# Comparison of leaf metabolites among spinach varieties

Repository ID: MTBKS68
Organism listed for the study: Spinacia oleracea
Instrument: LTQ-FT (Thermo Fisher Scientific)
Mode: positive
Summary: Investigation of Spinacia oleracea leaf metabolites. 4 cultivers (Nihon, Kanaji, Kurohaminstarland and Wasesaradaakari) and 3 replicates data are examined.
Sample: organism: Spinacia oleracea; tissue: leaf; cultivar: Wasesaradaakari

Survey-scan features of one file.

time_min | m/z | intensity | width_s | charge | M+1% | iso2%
36.04 | 1102.305 | 1.4e4 | 13 | - | - | -
36.04 | 1461.762 | 1.4e4 | 15 | - | - | -
36.04 | 1132.737 | 9.2e3 | 26 | - | - | -
36.04 | 540.599 | 6.0e3 | 20 | - | - | -
36.07 | 376.034 | 3.2e4 | 17 | - | - | -
36.07 | 737.494 | 1.1e4 | 17 | - | - | -
36.11 | 377.041 | 3.4e4 | 19 | - | - | -
36.11 | 378.031 | 2.1e4 | 34 | - | - | -
36.11 | 785.588 | 7.3e3 | 27 | - | - | -
36.14 | 249.206 | 3.4e4 | 25 | - | - | -
36.14 | 378.278 | 6.6e3 | 28 | - | - | -
36.21 | 280.248 | 3.2e4 | 10 | - | - | -
36.21 | 249.202 | 6.0e3 | 13 | - | - | -
36.24 | 304.645 | 3.0e3 | 12 | - | - | -
36.27 | 780.553 | 1.1e4 | 46 | - | - | -
36.27 | 818.516 | 7.9e3 | 12 | - | - | -
36.27 | 394.324 | 6.7e3 | 12 | - | - | -
36.30 | 541.616 | 6.6e3 | 17 | - | - | -
36.33 | 790.379 | 4.3e4 | 9 | 1 | 41 | -
36.33 | 418.222 | 3.2e4 | 14 | - | - | -
36.33 | 995.453 | 2.9e4 | 9 | 1 | 50 | -
36.33 | 280.248 | 2.4e4 | 11 | - | - | -
36.33 | 621.353 | 2.4e4 | 11 | - | - | -
36.33 | 142.097 | 2.2e4 | 17 | - | - | -
36.33 | 859.533 | 8.2e3 | 37 | - | - | -
36.33 | 811.308 | 7.0e3 | 7 | - | - | -
36.33 | 540.934 | 6.1e3 | 16 | - | - | -
36.36 | 236.184 | 3.1e4 | 39 | - | - | -
36.36 | 766.204 | 1.3e4 | 7 | - | - | -
36.36 | 432.238 | 1.1e4 | 11 | - | - | -
36.36 | 835.543 | 7.4e3 | 12 | - | - | -
36.39 | 359.076 | 7.1e3 | 23 | - | - | -
36.45 | 143.118 | 7.3e3 | 22 | - | - | -
36.48 | 757.573 | 7.4e3 | 16 | - | - | -
36.51 | 394.311 | 2.5e4 | 5 | - | - | -
36.51 | 142.097 | 2.4e4 | 32 | - | - | -
36.51 | 621.270 | 1.3e4 | 36 | - | - | -
36.53 | 1232.354 | 4.3e4 | 13 | 3 | 193 | -
36.53 | 126.542 | 3.7e4 | 7 | - | - | -
36.53 | 611.287 | 2.6e4 | 286 | - | - | -
36.53 | 1139.649 | 2.0e4 | 7 | 1 | 75 | -
36.53 | 394.319 | 1.7e4 | 13 | - | - | -
36.59 | 487.290 | 4.2e4 | 10 | - | - | -
36.59 | 377.041 | 3.9e4 | 24 | - | - | -
36.59 | 504.316 | 3.4e4 | 10 | - | - | -
36.59 | 1123.675 | 3.3e4 | 32 | 1 | 95 | -
36.59 | 756.536 | 1.5e4 | 12 | - | - | -
36.59 | 381.035 | 1.5e4 | 55 | - | - | -
36.59 | 609.258 | 1.1e4 | 12 | - | - | -
36.59 | 1233.275 | 9.7e3 | 13 | - | - | -
36.61 | 505.150 | 4.0e4 | 7 | - | - | -
36.61 | 861.358 | 3.9e4 | 13 | 1 | 45 | -
36.61 | 505.156 | 3.3e4 | 10 | - | - | -
36.61 | 382.029 | 1.2e4 | 38 | - | - | -
36.64 | 1495.751 | 3.0e4 | 15 | - | - | -
36.64 | 376.042 | 2.0e4 | 27 | - | - | -
36.64 | 253.092 | 9.5e3 | 10 | - | - | -
36.67 | 541.281 | 2.7e4 | 43 | - | - | -
36.75 | 266.232 | 3.8e4 | 5 | - | - | -
36.78 | 610.211 | 7.0e3 | 23 | - | - | -
36.84 | 476.277 | 3.5e4 | 10 | 1 | 44 | -
36.86 | 817.513 | 2.2e4 | 14 | - | - | -
36.86 | 142.098 | 1.3e4 | 9 | - | - | -
36.86 | 757.573 | 9.0e3 | 10 | - | - | -
36.86 | 711.495 | 8.4e3 | 45 | - | - | -
36.89 | 810.399 | 1.6e4 | 10 | - | - | -
36.89 | 609.264 | 1.5e4 | 53 | - | - | -
36.92 | 236.184 | 3.3e4 | 11 | - | - | -
36.92 | 470.357 | 2.1e4 | 219 | - | - | -
36.92 | 726.358 | 8.4e3 | 21 | - | - | -
36.92 | 143.118 | 8.1e3 | 23 | - | - | -
36.92 | 810.447 | 7.3e3 | 28 | - | - | -
36.92 | 380.023 | 6.0e3 | 18 | - | - | -
36.95 | 810.433 | 8.7e3 | 38 | - | - | -
36.95 | 540.955 | 6.3e3 | 14 | - | - | -
36.98 | 540.598 | 5.9e3 | 14 | 3 | 77 | -
37.01 | 379.038 | 2.9e4 | 85 | - | - | -
37.05 | 188.020 | 6.2e3 | 20 | - | - | -
37.08 | 378.278 | 8.8e3 | 28 | - | - | -
37.08 | 540.620 | 7.4e3 | 20 | - | - | -
37.11 | 742.539 | 6.9e3 | 11 | - | - | -
37.14 | 379.038 | 2.7e4 | 7 | - | - | -
37.14 | 504.316 | 1.4e4 | 9 | - | - | -
37.14 | 397.754 | 8.6e3 | 38 | - | - | -
37.17 | 807.380 | 2.1e4 | 24 | 1 | 50 | -
37.17 | 783.573 | 2.0e4 | 255 | - | - | -
37.20 | 824.406 | 2.4e4 | 19 | 1 | 49 | -
37.20 | 599.392 | 7.8e3 | 12 | - | - | -
37.20 | 758.575 | 6.5e3 | 10 | - | - | -
37.20 | 808.351 | 4.2e3 | 10 | - | - | -
37.22 | 1495.754 | 1.3e4 | 37 | - | - | -
37.22 | 394.318 | 7.4e3 | 12 | - | - | -
37.22 | 361.092 | 6.3e3 | 19 | - | - | -
37.22 | 824.369 | 5.3e3 | 15 | - | - | -
37.25 | 236.184 | 3.6e4 | 14 | - | - | -
37.25 | 599.395 | 1.0e4 | 7 | - | - | -
37.28 | 415.197 | 9.4e3 | 24 | - | - | -
37.28 | 610.268 | 5.2e3 | 25 | - | - | -
37.30 | 142.097 | 2.0e4 | 17 | - | - | -
37.30 | 249.206 | 1.6e4 | 15 | - | - | -
37.30 | 540.599 | 5.9e3 | 46 | - | - | -
37.36 | 377.041 | 4.2e4 | 22 | - | - | -
37.36 | 235.165 | 5.9e3 | 27 | - | - | -
37.39 | 101.071 | 4.1e3 | 9 | - | - | -
37.42 | 249.206 | 1.6e4 | 7 | - | - | -
37.42 | 754.538 | 7.6e3 | 7 | - | - | -
37.42 | 117.590 | 4.3e3 | 10 | - | - | -
37.45 | 612.208 | 1.4e4 | 68 | 1 | 42 | -
37.45 | 381.035 | 1.1e4 | 19 | - | - | -
37.45 | 198.185 | 5.7e3 | 17 | - | - | -
37.45 | 1118.657 | 4.9e3 | 34 | - | - | -
37.47 | 469.353 | 4.6e4 | 94 | - | - | -
37.47 | 266.232 | 4.6e4 | 41 | - | - | -
37.47 | 609.264 | 1.6e4 | 40 | - | - | -
37.47 | 782.533 | 4.8e3 | 22 | - | - | -
37.50 | 249.206 | 1.6e4 | 9 | - | - | -
37.50 | 810.934 | 9.4e3 | 33 | - | - | -
37.50 | 812.420 | 8.6e3 | 29 | - | - | -
37.56 | 266.235 | 4.2e3 | 14 | - | - | -
37.59 | 612.288 | 6.1e3 | 14 | - | - | -
37.59 | 378.270 | 5.3e3 | 29 | - | - | -
37.62 | 142.097 | 1.7e4 | 19 | - | - | -
37.62 | 188.019 | 7.1e3 | 29 | - | - | -
37.62 | 818.412 | 5.7e3 | 50 | - | - | -
37.62 | 811.438 | 3.6e3 | 10 | - | - | -
37.65 | 611.213 | 4.9e3 | 22 | - | - | -
37.73 | 235.182 | 1.6e4 | 7 | - | - | -
37.73 | 810.448 | 6.0e3 | 10 | - | - | -
37.73 | 378.283 | 4.4e3 | 16 | - | - | -
37.73 | 189.018 | 4.0e3 | 10 | - | - | -
37.76 | 249.206 | 1.6e4 | 17 | - | - | -
37.76 | 757.573 | 8.5e3 | 52 | - | - | -
37.76 | 143.118 | 7.6e3 | 14 | - | - | -
37.79 | 142.097 | 1.8e4 | 14 | - | - | -
37.79 | 835.543 | 1.1e4 | 151 | - | - | -
37.79 | 224.185 | 1.0e4 | 33 | - | - | -
37.82 | 253.086 | 3.9e4 | 11 | 1 | 21 | -
37.82 | 591.497 | 8.5e3 | 34 | - | - | -
37.88 | 810.900 | 1.5e4 | 33 | - | - | -
37.88 | 810.432 | 9.4e3 | 18 | - | - | -
37.97 | 377.042 | 3.7e4 | 20 | - | - | -
37.97 | 541.281 | 2.1e4 | 46 | - | - | -
37.97 | 376.042 | 2.1e4 | 16 | - | - | -
37.97 | 142.097 | 1.4e4 | 7 | - | - | -
37.97 | 855.578 | 5.6e3 | 13 | - | - | -
37.99 | 394.333 | 8.7e3 | 26 | - | - | -
37.99 | 810.951 | 4.1e3 | 18 | - | - | -
38.02 | 757.586 | 4.9e3 | 21 | - | - | -
38.05 | 236.184 | 2.4e4 | 5 | - | - | -
38.09 | 810.399 | 1.8e4 | 96 | - | - | -
38.12 | 253.086 | 3.8e4 | 30 | - | - | -
38.12 | 266.232 | 3.2e4 | 34 | - | - | -
38.12 | 621.253 | 8.1e3 | 14 | - | - | -
38.14 | 236.184 | 3.7e4 | 35 | - | - | -
38.14 | 679.389 | 1.1e4 | 9 | - | - | -
38.14 | 382.029 | 9.1e3 | 37 | - | - | -
38.17 | 740.522 | 2.9e4 | 233 | - | - | -
38.17 | 142.098 | 1.8e4 | 14 | - | - | -
38.17 | 483.271 | 1.3e4 | 16 | - | - | -
38.17 | 551.351 | 7.9e3 | 7 | - | - | -
38.17 | 1241.531 | 5.9e3 | 14 | - | - | -
38.23 | 198.185 | 7.0e3 | 19 | - | - | -
38.23 | 189.018 | 5.4e3 | 10 | - | - | -
38.26 | 599.409 | 3.0e4 | 19 | - | - | -
38.29 | 142.097 | 1.8e4 | 34 | - | - | -
38.29 | 518.309 | 1.0e4 | 9 | - | - | -
38.29 | 540.956 | 6.8e3 | 16 | - | - | -
38.29 | 610.268 | 4.5e3 | 25 | - | - | -
38.32 | 610.210 | 1.0e4 | 35 | - | - | -
38.32 | 188.019 | 6.7e3 | 21 | - | - | -
38.32 | 782.536 | 6.4e3 | 41 | - | - | -
38.35 | 1495.749 | 1.2e4 | 50 | - | - | -
38.35 | 600.412 | 1.1e4 | 14 | - | - | -
38.37 | 622.274 | 2.9e4 | 146 | - | - | -
38.37 | 809.396 | 9.6e3 | 21 | - | - | -
38.37 | 394.333 | 8.1e3 | 16 | - | - | -
38.37 | 1103.702 | 6.9e3 | 36 | - | - | -
38.37 | 810.449 | 5.9e3 | 9 | - | - | -
38.40 | 782.570 | 4.4e4 | 362 | - | - | -
38.40 | 266.232 | 2.8e4 | 14 | - | - | -
38.40 | 397.754 | 9.0e3 | 50 | - | - | -
38.40 | 740.542 | 4.0e3 | 9 | - | - | -
38.47 | 609.264 | 1.7e4 | 69 | - | - | -
38.47 | 812.420 | 7.1e3 | 11 | - | - | -
38.47 | 693.449 | 5.1e3 | 11 | - | - | -
38.53 | 608.267 | 4.9e3 | 61 | - | - | -
38.59 | 266.232 | 2.8e4 | 13 | - | - | -
38.59 | 249.206 | 1.5e4 | 32 | - | - | -
38.59 | 615.404 | 1.5e4 | 19 | - | - | -
38.62 | 379.038 | 2.8e4 | 29 | - | - | -
38.62 | 142.097 | 1.5e4 | 9 | - | - | -
38.62 | 415.197 | 1.0e4 | 15 | - | - | -
38.62 | 280.248 | 8.2e3 | 24 | - | - | -
38.62 | 361.092 | 6.5e3 | 11 | - | - | -
38.62 | 378.268 | 4.4e3 | 15 | - | - | -
38.65 | 447.250 | 9.3e3 | 28 | - | - | -
38.65 | 551.351 | 8.0e3 | 15 | - | - | -
38.68 | 736.491 | 3.8e4 | 175 | - | - | -
38.68 | 553.596 | 8.5e3 | 17 | - | - | -
38.68 | 188.019 | 7.9e3 | 37 | - | - | -
